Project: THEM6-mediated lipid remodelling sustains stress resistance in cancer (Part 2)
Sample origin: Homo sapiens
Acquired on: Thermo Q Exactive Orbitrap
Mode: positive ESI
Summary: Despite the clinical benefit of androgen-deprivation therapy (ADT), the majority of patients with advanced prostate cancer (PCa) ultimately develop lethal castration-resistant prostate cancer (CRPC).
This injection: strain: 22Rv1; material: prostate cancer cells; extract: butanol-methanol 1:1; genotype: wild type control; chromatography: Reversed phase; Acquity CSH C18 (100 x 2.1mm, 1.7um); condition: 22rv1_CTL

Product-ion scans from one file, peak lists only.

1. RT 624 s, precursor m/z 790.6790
184.074	999
185.077	77
186.078	47

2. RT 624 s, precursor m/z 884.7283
65.885	709
153.856	764
390.299	845
470.335	930
525.416	893
538.090	860
540.253	911
556.796	999

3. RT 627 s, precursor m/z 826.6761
184.074	549
252.269	126
264.269	999
264.296	44
282.279	102
616.599	132
628.604	388
630.620	33
646.613	180
808.668	40

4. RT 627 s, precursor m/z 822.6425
78.885	21
333.768	24
547.527	27
714.086	28
822.646	999

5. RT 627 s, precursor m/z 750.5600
88.112	999

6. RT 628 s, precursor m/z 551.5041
57.070	196
71.086	149
90.860	123
136.954	122
474.938	151
551.508	999

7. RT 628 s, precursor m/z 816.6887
184.074	999

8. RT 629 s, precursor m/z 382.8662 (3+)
142.949	91
164.930	679
244.897	56
262.907	193
266.879	422
284.889	999
346.844	47
364.854	54

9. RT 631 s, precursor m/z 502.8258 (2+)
88.112	358
164.930	353
266.879	253
284.889	661
306.871	157
368.827	296
386.837	999
404.848	843

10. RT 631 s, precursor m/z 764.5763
74.052	41
102.128	999
142.949	60
184.074	97
335.073	54

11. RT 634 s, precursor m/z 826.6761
184.074	999
250.253	111
262.253	712
262.278	45
264.268	39
280.265	45
384.383	43
616.599	58
628.603	375
646.612	140

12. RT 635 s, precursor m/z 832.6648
59.050	34
76.979	28
116.869	27
184.074	145
540.932	48
617.954	32
791.652	37
832.664	999

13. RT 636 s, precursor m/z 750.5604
88.112	999

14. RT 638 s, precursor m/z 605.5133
89.050	61
176.971	53
184.094	47
252.270	58
264.269	646
265.272	364
324.744	64
374.243	52
510.537	60
605.510	999

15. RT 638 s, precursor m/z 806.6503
179.143	26
184.073	106
389.109	31
806.648	999

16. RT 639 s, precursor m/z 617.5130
105.000	88
301.914	88
442.459	94
480.330	87
501.539	99
617.511	999

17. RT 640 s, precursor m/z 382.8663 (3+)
142.948	72
164.930	609
244.897	56
262.907	186
266.878	408
284.889	999
346.844	32
364.855	61
382.864	31

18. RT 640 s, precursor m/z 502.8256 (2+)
88.112	364
164.930	242
264.267	30
266.878	196
284.889	600
306.870	128
368.827	249
386.838	999
404.848	729

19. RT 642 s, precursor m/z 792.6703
100.876	63
184.073	549
185.077	372
186.079	256
242.846	58
260.253	63
262.254	92
264.269	999
309.680	69
337.910	62

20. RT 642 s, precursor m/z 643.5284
59.050	81
89.060	73
226.815	71
233.976	74
313.372	94
385.232	71
423.078	90
539.741	74
584.724	77
643.526	999

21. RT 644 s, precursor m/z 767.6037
172.172	48
216.059	43
264.269	91
265.272	66
462.096	55
541.691	52
582.271	54
767.599	999

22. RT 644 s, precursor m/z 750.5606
88.112	999
91.374	96

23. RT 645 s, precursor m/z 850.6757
171.908	122
361.277	137
390.251	142
850.668	999

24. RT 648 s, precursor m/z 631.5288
126.008	61
262.253	85
263.256	81
631.526	999

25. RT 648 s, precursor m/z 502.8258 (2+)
88.112	281
164.930	284
262.908	34
266.878	184
284.889	584
306.872	155
368.827	291
386.837	999
404.848	891

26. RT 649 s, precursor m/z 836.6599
62.087	33
72.912	33
184.073	134
836.658	999

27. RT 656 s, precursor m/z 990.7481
264.269	999
289.004	152
405.403	155
409.447	160
433.282	175
630.617	717
648.629	313

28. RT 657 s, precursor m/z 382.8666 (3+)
142.948	72
164.930	673
244.897	72
262.907	191
266.878	439
284.889	999
346.845	33
364.856	50

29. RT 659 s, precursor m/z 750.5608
88.112	999

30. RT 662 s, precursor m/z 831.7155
60.045	60
184.073	999
282.279	83
300.290	80
355.069	114
636.303	60
650.645	106
651.648	655
668.651	62
669.656	195

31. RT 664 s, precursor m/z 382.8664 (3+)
142.948	90
164.930	647
244.897	57
262.907	161
266.878	430
284.889	999
346.846	42
364.855	54
382.866	30

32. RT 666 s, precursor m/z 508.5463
64.634	18
68.127	16
87.549	16
116.050	17
120.604	17
120.781	19
129.649	19
166.497	18
182.469	19
508.545	999

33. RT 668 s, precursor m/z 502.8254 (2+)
88.112	326
164.930	200
266.878	160
284.889	548
306.870	139
368.826	210
386.837	999
404.847	782

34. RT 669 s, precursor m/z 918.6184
196.220	54
386.809	55
463.218	61
475.400	57
528.215	56
831.588	999
918.612	91

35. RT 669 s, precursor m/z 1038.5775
87.894	93
119.014	95
170.824	85
372.421	90
739.581	91
806.873	99
853.553	403
863.678	102
940.604	999

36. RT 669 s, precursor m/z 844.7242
184.074	999

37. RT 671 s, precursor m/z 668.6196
66.299	904
125.413	888
162.135	864
506.592	999

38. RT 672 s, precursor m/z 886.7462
62.959	747
132.939	819
142.182	819
254.775	944
345.056	999
409.116	976
417.835	999

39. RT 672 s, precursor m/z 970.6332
84.925	35
94.050	37
122.166	36
850.675	999

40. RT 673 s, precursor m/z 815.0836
184.074	999

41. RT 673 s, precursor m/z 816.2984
184.074	999
185.077	42

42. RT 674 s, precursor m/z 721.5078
59.061	999
315.290	91
321.225	85
341.169	86
490.502	98
539.790	100
540.418	82
688.914	90

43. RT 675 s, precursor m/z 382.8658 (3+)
91.367	31
142.948	109
164.930	657
244.896	67
262.908	177
266.879	467
284.889	999
346.844	39
364.856	64

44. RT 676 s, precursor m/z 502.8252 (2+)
88.112	303
164.930	248
266.878	174
284.889	542
306.871	113
368.828	203
382.866	74
386.837	999
404.848	778

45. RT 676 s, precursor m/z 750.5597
88.112	999

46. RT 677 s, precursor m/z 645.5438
63.085	27
89.060	27
133.087	43
497.196	28
645.544	999

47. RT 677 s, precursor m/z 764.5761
59.065	44
102.128	999
151.037	47
445.698	57

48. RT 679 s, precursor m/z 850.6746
79.096	64
113.037	77
127.828	69
164.008	154
202.995	69
282.215	82
383.951	76
687.626	101
827.063	87
850.672	999

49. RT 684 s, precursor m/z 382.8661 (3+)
142.948	78
164.930	619
244.896	62
262.907	165
266.879	372
284.889	999
346.845	32
364.855	48

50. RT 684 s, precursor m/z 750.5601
88.112	999

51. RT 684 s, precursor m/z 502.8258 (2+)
88.112	290
164.930	249
266.879	164
284.889	640
306.871	119
368.828	277
386.838	999
404.848	775

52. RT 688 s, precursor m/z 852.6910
157.123	44
184.073	69
254.085	40
369.275	46
711.627	103
852.690	999

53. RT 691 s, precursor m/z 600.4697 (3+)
133.086	125
177.112	120
284.890	112
386.838	302
404.848	999
404.896	44
415.255	320
600.469	57
724.114	33
1155.002	42

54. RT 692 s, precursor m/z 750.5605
88.112	999

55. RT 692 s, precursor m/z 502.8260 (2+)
88.112	172
91.367	85
164.930	210
266.878	180
284.889	633
306.871	117
368.826	205
382.867	34
386.837	999
404.848	740

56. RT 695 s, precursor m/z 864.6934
60.891	52
67.023	47
76.954	52
222.102	65
272.827	65
541.252	64
734.058	64
864.688	999

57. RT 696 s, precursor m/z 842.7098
75.045	162
178.162	151
184.074	999
248.789	181
264.268	901
407.252	186
644.635	639
757.090	186
797.103	220

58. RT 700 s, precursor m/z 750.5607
88.112	999

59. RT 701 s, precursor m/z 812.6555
81.070	39
83.085	40
103.088	32
109.101	36
339.289	999
367.320	48
382.889	35
415.301	43
423.380	76
474.373	252

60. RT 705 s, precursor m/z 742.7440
223.037	111
408.819	148
425.969	122
492.749	112
510.767	492
528.780	999
546.790	866

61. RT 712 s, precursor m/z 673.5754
133.856	47
207.099	72
283.152	107
540.203	48
673.574	999

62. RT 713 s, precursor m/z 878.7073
282.280	26
309.929	27
338.766	24
361.369	25
405.159	25
431.176	26
529.103	29
650.458	31
683.072	28
878.706	999

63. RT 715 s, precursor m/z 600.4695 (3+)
133.086	188
177.112	114
284.889	112
386.838	325
404.848	999
415.255	422
502.824	38
600.471	42
741.669	33
1756.094	40

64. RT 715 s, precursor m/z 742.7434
52.046	116
75.022	120
87.893	134
131.132	122
302.822	143
426.832	201
510.769	637
524.812	135
528.782	999
546.785	912

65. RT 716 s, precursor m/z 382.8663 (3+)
142.948	75
164.930	660
244.896	60
262.907	176
266.878	437
284.889	999
364.856	60
382.866	32

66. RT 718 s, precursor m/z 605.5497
99.121	31
192.184	24
201.133	29
249.024	24
301.024	26
320.782	26
384.130	25
464.447	32
480.870	25
605.549	999

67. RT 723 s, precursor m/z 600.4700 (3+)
133.086	174
177.112	111
284.888	49
386.836	351
404.848	999
404.903	36
415.254	505
600.469	61
610.803	35
613.467	37

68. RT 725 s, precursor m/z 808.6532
116.968	79
195.036	999
215.893	47
264.269	275
558.503	44
609.702	42
614.622	248
660.581	44
675.234	50
744.974	48

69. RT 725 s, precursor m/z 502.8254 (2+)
88.112	217
91.367	106
164.930	256
266.878	187
284.889	599
306.870	102
368.827	242
386.837	999
404.848	770

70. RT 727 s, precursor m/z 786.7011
88.112	999
184.074	177
266.750	44
294.851	42
467.400	42
615.832	46
626.830	44
673.053	47
697.660	49
746.368	56

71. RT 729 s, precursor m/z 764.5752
87.896	38
88.112	49
102.128	999
113.847	46
222.045	42
423.955	50
566.233	50
623.364	47
663.471	54

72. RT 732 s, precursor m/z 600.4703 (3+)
133.086	171
164.931	31
177.112	105
284.890	95
386.838	285
404.847	999
415.254	335
502.824	34
600.470	96

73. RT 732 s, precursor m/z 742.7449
52.068	90
57.946	86
59.049	138
210.992	107
248.944	139
510.767	402
528.781	999
546.786	831
669.857	126
672.082	143

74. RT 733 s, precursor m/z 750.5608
88.112	999

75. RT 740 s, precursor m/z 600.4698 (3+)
133.086	177
177.112	62
221.138	33
284.890	98
382.862	31
386.837	351
404.847	999
415.255	315
600.468	43

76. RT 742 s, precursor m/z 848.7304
165.080	31
180.102	345
358.422	32
848.727	999

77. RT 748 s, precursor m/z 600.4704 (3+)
133.086	191
177.112	123
221.139	43
284.889	44
382.867	46
386.838	307
404.848	999
415.254	382
600.463	74
1121.411	38

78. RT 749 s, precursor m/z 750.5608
88.112	999

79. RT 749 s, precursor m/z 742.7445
59.049	87
81.060	84
114.146	79
120.929	88
134.918	101
370.747	101
510.766	678
528.780	999
546.787	649
676.608	133

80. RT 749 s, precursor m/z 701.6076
59.049	74
87.901	38
117.092	55
352.041	43
407.819	42
429.788	41
598.109	44
622.639	48
701.606	999

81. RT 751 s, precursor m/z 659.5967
59.049	69
76.979	54
106.065	67
107.053	67
213.208	69
559.553	78
659.596	999

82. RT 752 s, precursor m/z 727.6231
59.049	79
112.851	65
366.824	74
383.349	88
727.626	999

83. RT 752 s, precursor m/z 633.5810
114.855	55
157.997	52
165.203	55
217.799	55
242.843	50
264.268	48
380.944	56
633.581	999

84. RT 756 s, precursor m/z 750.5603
88.112	999

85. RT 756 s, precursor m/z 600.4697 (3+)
133.086	206
177.112	53
284.888	49
368.828	47
386.837	308
404.848	999
415.254	397
600.469	45
971.308	37
974.976	31

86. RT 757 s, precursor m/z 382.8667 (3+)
142.948	83
164.930	702
244.898	57
262.907	183
266.878	416
284.889	999
346.845	31
364.856	52

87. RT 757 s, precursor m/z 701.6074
59.049	84
159.935	81
254.319	77
287.786	76
326.271	86
701.605	999

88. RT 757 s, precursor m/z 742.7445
54.907	67
59.050	107
87.896	86
95.089	81
128.977	83
510.767	476
528.776	999
544.431	92
546.786	551
740.010	107

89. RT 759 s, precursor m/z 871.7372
127.986	65
148.924	87
184.074	161
187.096	70
498.902	74
588.053	76
591.462	76
871.739	999

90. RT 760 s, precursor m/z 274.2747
91.367	25
213.228	8
274.274	999

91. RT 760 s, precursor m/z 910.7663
87.889	827
212.916	927
230.889	839
348.188	847
400.963	939
454.404	876
634.812	903
770.384	999
907.337	943

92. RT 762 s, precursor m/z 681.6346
95.086	428
123.117	207
149.187	177
231.208	201
245.083	201
293.302	262
306.094	214
383.153	198
681.631	999

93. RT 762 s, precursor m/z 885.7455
95.086	106
197.081	999
198.085	565
199.087	370
392.266	91
571.263	133
579.706	102

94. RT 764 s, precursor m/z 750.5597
88.112	999
91.367	126

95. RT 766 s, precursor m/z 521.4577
69.070	165
81.070	129
85.101	102
95.086	343
97.101	101
109.102	136
111.117	101
121.102	93
135.117	105
521.459	999

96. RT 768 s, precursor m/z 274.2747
87.011	7
274.274	999

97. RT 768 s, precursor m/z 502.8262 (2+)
88.112	374
164.930	241
266.878	173
284.889	561
306.872	91
364.850	30
368.827	209
386.837	999
404.848	751

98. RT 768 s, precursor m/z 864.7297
108.130	53
145.109	53
196.097	999
197.083	73
230.866	54
272.190	52
405.426	59
520.594	57
581.153	62
706.370	63

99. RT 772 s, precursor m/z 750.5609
88.112	999

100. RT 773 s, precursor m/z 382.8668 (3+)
142.948	70
164.930	673
244.896	61
262.907	184
266.878	491
284.889	999
346.844	34
364.856	57
